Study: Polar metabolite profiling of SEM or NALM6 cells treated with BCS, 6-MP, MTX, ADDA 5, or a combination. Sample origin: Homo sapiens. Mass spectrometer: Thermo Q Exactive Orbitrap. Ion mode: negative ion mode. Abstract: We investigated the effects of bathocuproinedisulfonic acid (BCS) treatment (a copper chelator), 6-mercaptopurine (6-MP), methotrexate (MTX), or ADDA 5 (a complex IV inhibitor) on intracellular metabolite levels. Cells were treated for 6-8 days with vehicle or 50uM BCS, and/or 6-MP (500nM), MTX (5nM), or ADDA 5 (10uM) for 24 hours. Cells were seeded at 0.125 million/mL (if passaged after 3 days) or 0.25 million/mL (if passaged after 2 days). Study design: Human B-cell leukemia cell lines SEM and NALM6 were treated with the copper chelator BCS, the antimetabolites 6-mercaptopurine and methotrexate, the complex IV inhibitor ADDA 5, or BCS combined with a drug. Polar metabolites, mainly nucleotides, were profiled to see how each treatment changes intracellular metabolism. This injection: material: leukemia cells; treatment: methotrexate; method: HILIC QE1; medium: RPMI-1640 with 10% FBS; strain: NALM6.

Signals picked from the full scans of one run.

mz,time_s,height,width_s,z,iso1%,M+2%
309.171,117,6.8e6,9,1,18,-
265.029,117,6.0e6,4,1,10,-
210.041,117,5.1e6,5,-,-,-
152.989,117,4.9e6,11,-,-,-
276.988,117,4.1e6,4,1,12,8
180.013,117,3.9e6,6,-,-,-
245.972,117,3.9e6,4,1,5,-
275.980,117,3.8e6,4,-,-,-
123.999,117,2.8e6,13,-,-,-
277.181,117,2.3e6,7,1,19,-
199.170,117,2.2e6,10,-,-,-
227.202,117,2.1e6,6,1,15,-
224.003,117,2.1e6,4,-,-,-
259.985,117,2.1e6,4,-,-,-
212.002,117,1.9e6,10,-,-,-
447.135,117,1.8e6,12,1,24,-
185.969,117,1.6e6,10,-,-,-
154.981,117,1.6e6,11,-,-,-
281.249,117,1.5e6,11,-,-,-
279.160,117,1.4e6,5,1,17,-
394.007,117,1.4e6,12,-,-,-
168.966,117,1.3e6,6,-,-,-
420.034,117,1.2e6,6,1,20,-
168.984,117,1.2e6,21,-,-,-
239.129,117,1.1e6,10,-,-,-
241.218,117,1.1e6,5,1,21,-
248.080,117,1.0e6,7,2,39,-
122.991,117,1.0e6,11,-,-,-
181.992,117,1.0e6,10,-,-,-
341.061,117,9.9e5,6,-,-,-
289.998,117,9.8e5,5,-,-,-
179.017,117,9.2e5,6,-,-,-
107.991,117,8.6e5,5,-,-,-
135.986,117,8.4e5,6,-,-,-
154.996,117,8.2e5,6,-,-,-
337.014,117,8.1e5,7,-,-,-
290.991,117,7.9e5,7,-,-,-
815.028,117,7.9e5,6,-,-,-
251.096,117,7.9e5,5,-,-,-
269.249,117,7.7e5,10,1,20,-
388.061,117,7.4e5,10,1,27,-
305.019,117,7.3e5,6,-,-,-
151.981,117,7.2e5,10,-,-,-
213.186,117,7.1e5,10,-,-,-
334.002,117,6.9e5,5,-,-,-
269.213,117,6.8e5,6,-,-,-
363.978,117,6.8e5,8,-,-,-
229.976,117,6.6e5,4,-,-,-
253.218,117,6.0e5,8,-,-,-
185.987,117,5.9e5,79,-,-,-
201.982,117,5.9e5,6,-,-,-
105.751,117,5.7e5,8,-,-,-
214.001,117,5.5e5,5,-,-,-
382.998,117,5.4e5,10,-,-,-
316.011,117,5.2e5,4,-,-,-
182.028,117,5.1e5,5,-,-,-
395.001,117,5.0e5,5,1,41,-
318.998,117,5.0e5,5,-,-,-
241.181,117,5.0e5,9,-,-,-
416.948,117,4.9e5,11,-,-,-
230.994,117,4.7e5,5,-,-,-
289.981,117,4.5e5,4,-,-,-
295.155,117,4.3e5,11,-,-,-
225.011,117,4.2e5,5,-,-,-
305.993,117,4.1e5,7,-,-,-
233.972,117,4.1e5,6,-,-,-
261.967,117,4.0e5,5,-,-,-
233.057,117,4.0e5,3,-,-,-
227.166,117,3.9e5,10,-,-,-
288.016,117,3.8e5,9,-,-,-
454.969,118,4.0e6,6,1,16,-
438.992,118,1.3e6,11,1,16,-
682.013,118,8.8e5,11,-,-,-
698.008,118,4.2e5,8,-,-,-
391.025,118,1.7e6,5,1,18,-
885.551,118,1.7e6,11,-,-,-
193.008,118,1.3e6,13,-,-,-
185.155,118,8.9e5,11,-,-,-
76.970,118,7.0e5,21,-,-,-
251.483,118,5.6e5,10,-,-,-
271.229,118,5.6e5,10,-,-,-
209.085,118,4.0e5,6,-,-,-
381.012,120,3.4e6,10,-,-,-
425.995,120,3.3e6,8,1,10,-
408.981,120,2.0e6,9,1,17,21
456.975,120,2.0e6,8,1,17,-
422.967,120,1.6e6,9,-,-,-
349.978,120,1.5e6,8,-,-,-
350.984,120,8.4e5,6,-,-,-
506.979,120,6.9e5,10,-,-,-
352.982,120,6.7e5,10,-,-,-
332.975,120,4.7e5,10,-,-,-
423.036,120,4.5e5,13,-,-,-
171.139,122,4.8e6,10,1,10,-
257.982,122,2.6e6,5,1,11,-
135.030,122,2.1e6,19,-,-,-
138.986,122,7.9e5,6,-,-,-
209.155,122,5.0e5,11,-,-,-
95.980,122,3.8e5,21,-,-,-
143.108,123,6.6e6,11,1,9,-
